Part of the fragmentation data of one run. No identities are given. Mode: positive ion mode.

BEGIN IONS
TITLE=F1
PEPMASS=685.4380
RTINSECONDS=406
685.4380 100
519.2607 7
184.8628 3
520.2610 3
186.9684 1
228.9632 1
346.7782 1
421.1236 1
226.8563 1
176.0394 1
266.8783 1
80.9084 1
359.0299 1
496.3152 1
END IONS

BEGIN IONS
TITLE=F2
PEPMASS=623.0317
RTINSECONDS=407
540.0036 100
623.0301 78
477.9856 37
558.0162 33
393.9623 25
455.9827 24
475.9870 21
415.9648 19
331.9416 13
413.9690 11
351.9476 10
540.9991 9
184.8633 8
269.9223 6
289.9282 6
228.9627 6
416.9460 5
287.9284 5
373.9571 5
329.9405 5
353.9425 4
352.9337 4
END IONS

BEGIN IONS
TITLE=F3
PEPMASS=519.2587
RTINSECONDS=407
519.2586 100
517.4706 10
444.3754 10
123.0840 9
184.8637 6
378.3279 5
446.3939 4
445.3812 3
346.7832 2
104.9561 2
110.0259 2
182.8669 2
186.9700 2
380.3426 1
172.9528 1
226.8586 1
162.8790 1
516.4102 1
90.9374 1
128.9204 1
266.8737 1
END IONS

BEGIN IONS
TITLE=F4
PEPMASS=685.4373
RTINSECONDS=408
685.4372 100
519.2559 8
184.8647 3
520.2626 2
266.8746 2
268.9838 1
421.1298 1
104.9591 1
186.9711 1
521.2698 1
228.9604 1
308.8647 1
346.7805 1
176.0380 1
END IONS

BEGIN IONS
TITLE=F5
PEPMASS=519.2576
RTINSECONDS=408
519.2567 100
123.0839 10
444.3752 9
184.8653 7
517.4647 7
104.9557 4
446.3929 3
186.9722 3
445.3831 2
378.3286 2
242.8284 2
128.9199 1
380.3521 1
176.9864 1
517.4178 1
185.8602 1
81.0303 1
END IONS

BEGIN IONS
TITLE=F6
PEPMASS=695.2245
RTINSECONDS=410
695.2236 100
184.8645 19
228.9616 12
214.9431 9
266.8742 8
438.2818 8
670.4621 7
641.9521 7
396.9210 6
186.9718 6
692.4620 6
242.8240 6
693.1281 6
554.3677 5
519.2582 5
345.8002 5
691.5281 5
677.0590 5
185.8601 5
390.2458 5
496.3277 5
284.7975 5
END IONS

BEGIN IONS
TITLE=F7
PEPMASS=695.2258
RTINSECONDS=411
695.2231 100
228.9619 19
186.9716 7
693.1187 7
525.3461 7
351.2062 7
266.8702 7
691.5429 5
377.2365 5
172.9541 5
284.8058 5
409.2607 5
496.3257 5
184.8649 4
435.2742 4
554.3697 4
496.2767 4
526.3423 4
641.4261 4
END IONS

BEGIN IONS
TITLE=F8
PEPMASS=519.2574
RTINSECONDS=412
519.2580 100
123.0842 13
184.8625 11
444.3778 8
517.4665 8
104.9550 7
445.3810 4
186.9711 4
446.3917 4
447.3936 2
378.3214 2
517.3607 2
95.0463 1
END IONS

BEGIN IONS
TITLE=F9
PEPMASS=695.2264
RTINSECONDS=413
695.2262 100
184.8635 10
228.9617 8
186.9681 6
268.9838 6
214.9496 6
438.7817 5
554.3643 5
438.2745 5
346.7742 4
175.0073 4
244.9301 4
692.2678 4
284.7951 4
467.3063 4
176.0390 3
519.2535 3
409.2539 3
679.4738 3
END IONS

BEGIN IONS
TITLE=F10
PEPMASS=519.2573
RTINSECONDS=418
519.2588 100
123.0832 11
444.3777 9
184.8633 8
517.4698 8
104.9557 6
446.3913 4
186.9701 3
447.4044 2
172.9531 2
378.3214 2
81.0323 2
124.0871 2
380.3436 2
62.9393 1
END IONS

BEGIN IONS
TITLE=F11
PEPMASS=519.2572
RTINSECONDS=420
519.2578 100
184.8629 11
123.0831 9
444.3766 6
517.4651 6
446.3951 5
447.3969 4
186.9714 3
445.3838 3
104.9559 3
517.3601 2
81.0275 2
185.8664 2
124.0866 1
517.4172 1
154.0598 1
END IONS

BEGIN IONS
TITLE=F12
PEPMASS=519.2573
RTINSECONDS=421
519.2583 100
123.0836 10
184.8631 9
446.3906 7
517.4699 7
444.3783 6
186.9681 4
517.3636 4
104.9568 2
445.3815 2
380.3406 2
172.9509 2
81.0262 2
346.7802 1
378.3242 1
84.0406 1
284.8047 1
END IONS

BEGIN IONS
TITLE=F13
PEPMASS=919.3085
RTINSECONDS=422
919.3073 100
841.0728 8
840.5871 6
186.9684 6
840.0859 6
446.7078 6
840.8256 5
840.3330 5
525.3570 4
346.7855 4
699.9630 4
795.5336 4
186.1003 4
228.9642 4
670.4545 4
670.9501 4
679.4639 4
END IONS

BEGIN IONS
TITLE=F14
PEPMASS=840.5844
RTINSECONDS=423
840.5840 100
801.2957 15
837.5718 15
838.0768 12
473.9691 11
551.3599 9
346.7774 9
687.4431 8
474.3066 8
686.4378 8
837.8223 8
838.3278 8
254.9637 7
801.0423 7
800.8024 6
438.2873 6
797.5439 6
798.0453 6
695.4810 6
115.0431 6
837.0955 6
827.0659 5
END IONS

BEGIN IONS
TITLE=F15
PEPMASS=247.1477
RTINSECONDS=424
124.0539 100
148.0579 21
165.0864 10
107.0250 10
184.8641 8
83.0207 4
END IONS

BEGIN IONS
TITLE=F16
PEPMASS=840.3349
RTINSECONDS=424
840.3323 100
838.0604 13
837.8232 12
837.5662 11
801.2913 10
797.3047 8
686.4453 8
416.2631 8
797.0466 7
612.4163 7
826.0756 7
838.5846 7
823.8208 6
838.3162 6
815.5673 6
172.9527 6
435.2776 6
836.7577 6
787.0340 6
808.5484 6
366.8017 6
801.0483 6
END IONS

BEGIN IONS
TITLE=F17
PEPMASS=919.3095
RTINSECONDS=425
919.3082 100
583.3942 10
525.8450 7
840.8334 7
525.3467 6
380.2365 5
438.7780 4
554.3631 4
855.5952 4
911.6402 4
786.5462 4
104.9551 4
184.8627 4
389.2438 4
876.5751 4
840.3301 4
496.3271 4
467.3113 4
841.0952 4
254.9671 4
876.6274 3
408.7482 3
END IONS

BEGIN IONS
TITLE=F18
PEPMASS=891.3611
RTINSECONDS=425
891.3605 100
415.1332 5
416.1368 2
184.8645 1
186.9677 1
851.3441 1
889.1110 1
854.8413 1
685.4429 1
499.1985 1
855.3765 1
417.1401 1
841.5734 1
852.0814 1
840.5826 1
END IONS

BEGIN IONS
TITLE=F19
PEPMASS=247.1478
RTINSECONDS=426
124.0533 100
148.0573 27
165.0850 14
184.8640 12
107.0255 12
125.0575 12
83.0177 4
END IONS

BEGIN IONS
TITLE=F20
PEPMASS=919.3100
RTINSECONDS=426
919.3052 100
254.9630 8
496.3248 5
186.9697 5
737.4993 5
840.8417 4
175.1071 4
840.5768 4
583.3931 4
916.1794 4
891.3771 4
304.9693 3
877.1032 3
584.3789 3
612.9108 3
854.8398 3
878.1055 3
856.1010 3
679.4648 3
117.0550 3
870.3705 3
613.3993 3
END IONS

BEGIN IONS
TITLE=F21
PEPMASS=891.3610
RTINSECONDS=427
891.3605 100
415.1351 7
499.2023 1
416.1377 1
184.8636 1
162.9651 1
END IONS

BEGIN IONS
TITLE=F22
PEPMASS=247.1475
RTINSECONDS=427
124.0536 100
148.0574 37
184.8639 19
165.0853 7
125.0578 6
107.0248 5
80.9093 5
END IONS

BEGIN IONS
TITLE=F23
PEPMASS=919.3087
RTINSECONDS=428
919.3062 100
840.8384 6
917.6398 5
228.9607 4
254.9678 4
186.9696 4
409.7605 3
438.2801 3
855.0983 3
870.3875 3
679.4609 3
380.7356 3
248.1417 3
900.6523 3
366.8060 3
882.0996 3
496.8258 3
840.5765 3
869.8596 3
END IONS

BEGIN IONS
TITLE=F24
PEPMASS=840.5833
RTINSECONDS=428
840.5848 100
837.8204 14
838.0690 13
838.3228 13
797.2844 9
800.5371 9
493.3167 9
641.4318 9
838.8148 8
186.9699 8
554.3688 8
493.6544 8
467.2966 8
800.8071 7
268.9843 7
525.3401 7
794.2968 7
473.9721 7
801.0484 7
587.5449 6
801.7952 6
837.3214 6
END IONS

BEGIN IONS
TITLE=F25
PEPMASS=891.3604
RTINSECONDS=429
891.3607 100
415.1366 5
499.1968 1
416.1387 1
184.8650 1
417.1449 1
855.3326 1
500.2035 1
855.0803 1
854.8552 1
176.0416 1
469.1936 1
851.6009 1
839.8289 1
840.5798 1
END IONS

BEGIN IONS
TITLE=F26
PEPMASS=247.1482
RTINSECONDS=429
124.0539 100
148.0566 31
165.0871 18
184.8632 12
125.0559 10
149.0558 9
107.0232 6
80.9070 5
83.0199 4
END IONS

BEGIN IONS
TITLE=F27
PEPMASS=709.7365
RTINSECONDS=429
709.7372 100
695.4756 43
706.4798 35
663.4501 35
695.2260 35
551.3238 32
607.3914 30
694.9708 25
495.2639 24
706.2303 24
695.7314 22
664.4521 16
228.9616 16
706.7246 16
608.4028 13
695.9763 13
552.3237 11
184.8619 10
665.4570 9
679.4634 9
706.9822 9
117.0558 8
END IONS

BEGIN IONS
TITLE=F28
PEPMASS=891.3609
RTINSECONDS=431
891.3593 100
415.1367 6
855.0992 2
416.1451 2
499.1954 1
184.8631 1
889.0930 1
284.8020 1
119.0516 1
266.8719 1
587.5598 1
888.3707 1
871.1082 1
840.8207 1
END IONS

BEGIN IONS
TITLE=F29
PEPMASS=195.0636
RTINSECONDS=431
138.0350 100
110.0357 41
195.0629 34
123.0085 16
83.0198 5
END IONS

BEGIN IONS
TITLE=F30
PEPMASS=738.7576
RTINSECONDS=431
738.7563 100
695.4801 39
695.2210 33
694.9773 27
724.2498 21
695.7220 19
723.9998 18
724.4983 18
735.5050 15
587.5450 15
519.2567 13
706.4784 10
695.9794 9
724.7479 8
228.9610 8
735.9907 7
735.7415 7
735.2464 6
723.4954 6
735.2947 6
696.4904 6
701.4811 6
END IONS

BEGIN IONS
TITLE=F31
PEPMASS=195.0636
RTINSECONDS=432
138.0356 100
110.0357 36
195.0641 35
123.0103 11
69.0022 5
139.0388 5
109.0018 4
END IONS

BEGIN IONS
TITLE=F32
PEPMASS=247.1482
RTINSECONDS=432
124.0542 100
148.0576 25
165.0837 11
184.8668 9
107.0237 9
104.9573 6
83.0196 5
125.0569 4
END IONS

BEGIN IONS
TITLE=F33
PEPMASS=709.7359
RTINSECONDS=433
709.7393 100
706.4857 44
607.3920 39
694.9707 32
695.2233 29
663.4567 27
551.3342 26
695.4778 25
706.2330 18
695.7276 16
706.7282 15
186.9702 14
495.2600 11
608.3967 11
705.9797 10
228.9599 10
254.9657 10
664.4561 9
554.3662 9
707.0722 7
266.8718 7
214.9474 7
END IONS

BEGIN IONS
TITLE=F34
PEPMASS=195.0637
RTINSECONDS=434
138.0354 100
195.0644 25
110.0365 18
123.0100 13
83.0204 6
END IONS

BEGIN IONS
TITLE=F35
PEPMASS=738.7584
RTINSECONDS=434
738.7573 100
695.2232 47
695.4794 21
724.2488 21
724.4996 19
694.9697 19
735.5107 19
695.7259 17
735.7593 13
587.5422 11
695.9745 10
723.9936 10
735.2493 9
184.8632 9
467.2946 8
186.9700 8
228.9623 8
720.7401 8
519.2567 7
721.2505 6
709.9900 6
709.4830 6
END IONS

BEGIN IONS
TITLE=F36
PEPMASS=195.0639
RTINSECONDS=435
138.0363 100
110.0358 34
195.0630 33
83.0202 8
123.0093 7
139.0354 4
69.0001 4
END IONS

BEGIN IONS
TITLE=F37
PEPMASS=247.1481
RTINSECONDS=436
124.0540 100
148.0570 26
184.8629 11
107.0247 8
165.0853 7
END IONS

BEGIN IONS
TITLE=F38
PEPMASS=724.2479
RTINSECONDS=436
685.4384 100
686.4412 40
724.2454 17
720.9973 7
687.4470 7
721.2401 4
720.7399 4
459.2038 4
END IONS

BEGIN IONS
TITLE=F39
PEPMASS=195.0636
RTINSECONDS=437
138.0348 100
110.0363 43
195.0655 24
123.0099 19
139.0388 5
109.0034 5
END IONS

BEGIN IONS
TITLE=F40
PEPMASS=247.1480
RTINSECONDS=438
124.0540 100
148.0579 32
184.8645 12
165.0857 11
107.0241 9
104.9569 8
83.0198 5
162.9710 5
125.0561 4
154.0455 4
END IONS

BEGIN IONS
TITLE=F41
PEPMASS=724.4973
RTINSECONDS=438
685.4365 100
686.4395 50
724.4996 11
687.4424 11
720.9948 5
721.2398 4
END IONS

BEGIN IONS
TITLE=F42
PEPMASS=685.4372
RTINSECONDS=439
685.4370 100
519.2597 6
520.2608 2
104.9554 1
184.8625 1
186.9713 1
284.7973 1
228.9606 1
346.7791 1
266.8740 1
176.0359 1
268.9804 1
521.2605 1
683.4409 1
END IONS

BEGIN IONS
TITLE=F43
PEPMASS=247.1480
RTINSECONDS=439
124.0535 100
148.0562 29
184.8660 16
107.0271 7
125.0567 7
165.0838 7
80.9059 5
166.9814 5
104.9569 5
END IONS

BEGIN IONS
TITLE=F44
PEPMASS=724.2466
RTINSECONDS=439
685.4369 100
686.4394 43
724.2487 20
687.4434 7
720.9872 6
720.7366 6
709.7365 5
709.4850 5
END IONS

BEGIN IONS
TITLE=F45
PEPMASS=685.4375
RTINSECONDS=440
685.4379 100
519.2581 5
186.9698 1
520.2631 1
184.8632 1
228.9625 1
268.9819 1
266.8760 1
214.9423 1
END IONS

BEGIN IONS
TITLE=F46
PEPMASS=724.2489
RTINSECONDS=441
685.4379 100
686.4407 36
724.2485 14
687.4446 7
720.7383 6
END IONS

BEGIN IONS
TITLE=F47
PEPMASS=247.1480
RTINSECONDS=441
124.0534 100
148.0571 38
165.0863 14
107.0240 9
184.8622 7
189.0866 7
80.9072 5
END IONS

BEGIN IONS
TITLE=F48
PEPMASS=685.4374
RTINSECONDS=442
685.4369 100
519.2570 5
520.2624 2
184.8640 2
186.9711 1
254.9636 1
228.9632 1
268.9818 1
90.9382 1
683.4525 1
104.9556 1
266.8731 1
END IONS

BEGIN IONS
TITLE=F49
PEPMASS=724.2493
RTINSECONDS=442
685.4369 100
686.4401 37
724.2448 18
687.4443 9
720.9940 6
720.7398 5
709.9850 5
709.7341 5
END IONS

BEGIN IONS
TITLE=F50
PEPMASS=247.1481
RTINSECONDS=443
124.0541 100
148.0574 34
184.8647 14
165.0885 11
107.0238 9
189.0922 6
83.0188 5
166.9824 5
END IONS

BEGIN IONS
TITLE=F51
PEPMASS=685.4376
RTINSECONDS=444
685.4370 100
519.2585 5
520.2576 2
184.8632 2
186.9724 1
176.0403 1
228.9606 1
254.9647 1
209.9221 1
266.8738 1
END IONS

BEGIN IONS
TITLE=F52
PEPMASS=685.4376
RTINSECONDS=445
685.4355 100
519.2544 6
520.2617 2
184.8628 1
186.9684 1
104.9557 1
346.7749 1
END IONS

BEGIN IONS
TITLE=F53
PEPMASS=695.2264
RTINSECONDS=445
695.2256 100
693.1391 10
692.1421 7
467.3033 5
186.9696 5
679.4597 4
519.2594 4
554.3713 4
184.8631 4
612.4183 3
409.7597 3
467.8047 3
583.3897 3
268.9835 3
583.8903 3
104.9572 3
693.4698 3
525.3415 2
409.2583 2
228.9610 2
438.2863 2
670.4705 2
END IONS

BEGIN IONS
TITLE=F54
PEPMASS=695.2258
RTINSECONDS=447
695.2239 100
693.1379 11
692.1390 9
409.2551 3
254.9635 3
228.9619 3
104.9566 3
186.9691 3
268.9817 3
554.8668 3
525.3493 2
313.1861 2
467.3002 2
252.8592 2
554.3654 2
583.3856 2
435.9474 2
583.8947 2
117.0559 2
377.2461 2
186.0977 2
670.9552 2
END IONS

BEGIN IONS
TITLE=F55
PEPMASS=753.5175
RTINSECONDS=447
753.5178 100
738.7551 69
685.4376 65
750.0129 45
709.7316 35
519.2563 33
587.5451 32
686.4366 27
750.2634 26
750.5136 25
739.0051 25
749.7610 24
709.9863 23
709.4785 19
88.0744 19
710.2363 19
738.5005 18
186.9715 18
695.4806 17
739.2615 16
588.5518 16
268.9842 14
END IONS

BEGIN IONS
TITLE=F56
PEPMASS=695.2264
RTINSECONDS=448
695.2260 100
186.9701 7
692.1393 7
693.1410 7
228.9629 4
380.2399 3
104.9560 3
409.2579 3
172.9536 3
583.3917 3
447.2833 3
254.9621 3
525.3459 3
438.2765 3
496.3221 3
467.2994 3
467.8020 2
583.8795 2
284.7965 2
389.2421 2
184.8644 2
692.4454 2
END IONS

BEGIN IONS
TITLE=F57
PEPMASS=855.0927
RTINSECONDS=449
855.0927 100
840.5836 72
840.3323 33
840.8322 32
840.0845 29
841.0806 26
851.5955 22
853.5628 17
254.9666 17
851.8454 14
772.0270 14
811.5494 12
808.5679 12
186.9745 12
670.4473 12
753.5172 12
852.0892 12
687.4369 11
853.0605 11
268.9805 10
685.4417 10
768.5115 10
END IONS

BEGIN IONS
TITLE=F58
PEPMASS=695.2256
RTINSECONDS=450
695.2247 100
186.9706 6
104.9571 5
438.2730 4
583.3937 4
496.3256 3
228.9634 3
525.3464 3
693.1349 3
525.8563 3
380.2361 3
554.3693 3
172.9519 3
254.9618 2
692.1353 2
670.9500 2
415.9284 2
268.9801 2
435.9479 2
351.2119 2
693.5499 2
467.3023 2
END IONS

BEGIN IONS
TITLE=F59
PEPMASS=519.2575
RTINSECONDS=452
519.2569 100
104.9560 15
123.0840 13
444.3758 11
446.3901 9
517.4698 8
186.9687 6
445.3832 4
184.8633 4
517.3698 4
172.9557 4
378.3228 2
447.4021 2
176.0377 2
END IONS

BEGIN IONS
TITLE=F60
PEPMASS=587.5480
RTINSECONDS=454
587.5479 100
519.2568 11
186.9696 3
184.8651 3
520.2631 3
104.9581 2
176.0382 2
172.9544 1
585.5258 1
176.9887 1
196.9706 1
172.9998 1
90.9372 1
269.9819 1
END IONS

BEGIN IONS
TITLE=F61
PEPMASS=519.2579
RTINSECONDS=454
519.2564 100
123.0839 15
104.9557 12
444.3769 10
446.3935 9
517.4647 8
184.8636 6
186.9728 6
172.9500 4
176.0398 3
378.3237 2
445.3750 2
517.3810 2
447.4003 2
175.0060 2
284.7984 1
285.7959 1
371.1510 1
437.2231 1
END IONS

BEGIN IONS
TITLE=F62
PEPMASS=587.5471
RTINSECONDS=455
587.5465 100
519.2547 14
184.8652 5
520.2635 4
104.9565 3
166.9814 3
186.9716 2
175.0071 2
521.2670 1
284.7966 1
176.0394 1
172.9524 1
266.8727 1
585.4930 1
366.8086 1
254.9674 1
226.8527 1
END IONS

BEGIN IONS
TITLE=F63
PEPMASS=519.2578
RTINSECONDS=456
519.2571 100
123.0831 11
517.4706 10
444.3765 10
104.9559 9
186.9698 6
446.3948 6
184.8633 5
90.9388 2
447.3902 2
445.3715 2
176.0364 2
251.1200 1
172.9509 1
517.3427 1
254.9643 1
134.9728 1
284.7970 1
517.3994 1
END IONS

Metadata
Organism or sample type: Paenibacillus
Acquired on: impact HD
Study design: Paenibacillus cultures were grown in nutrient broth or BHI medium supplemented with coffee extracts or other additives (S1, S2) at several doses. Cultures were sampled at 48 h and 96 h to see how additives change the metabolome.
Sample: treatment: coffee extract; material: bacterial culture extract; time: 96 h; medium: Nutrient Broth
Study: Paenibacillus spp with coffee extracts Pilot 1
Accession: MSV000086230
